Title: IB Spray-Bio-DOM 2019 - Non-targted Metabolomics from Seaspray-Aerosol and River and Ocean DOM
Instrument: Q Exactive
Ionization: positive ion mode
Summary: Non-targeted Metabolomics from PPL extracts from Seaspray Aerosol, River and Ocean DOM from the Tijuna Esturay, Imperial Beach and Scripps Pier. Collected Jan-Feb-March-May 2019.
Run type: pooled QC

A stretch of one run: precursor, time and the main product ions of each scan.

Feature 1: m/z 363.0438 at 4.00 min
strong (>30%): 353.0597 363.0444
medium (5-30%): 84.9599 208.0397 226.0498 317.0381 335.0494
weak (<5%): 149.0220 193.0859 213.1291 272.0938 278.0089 281.2292

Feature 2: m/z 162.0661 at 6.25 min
strong (>30%): 84.9596 102.9706 116.0494 118.0650 134.0597 138.9863

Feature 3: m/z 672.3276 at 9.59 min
strong (>30%): 268.0972 286.1078 314.1391

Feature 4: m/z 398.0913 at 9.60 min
strong (>30%): 316.0864 334.0954 398.0912
medium (5-30%): 91.8651 211.2643 309.2804 328.0828 360.0757 370.0585

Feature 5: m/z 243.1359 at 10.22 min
strong (>30%): 243.1392
medium (5-30%): 83.0857 95.0856 109.1015 117.9393 119.0857 123.0806 133.1010 151.0756 151.1126 161.1322 174.2224 179.1445
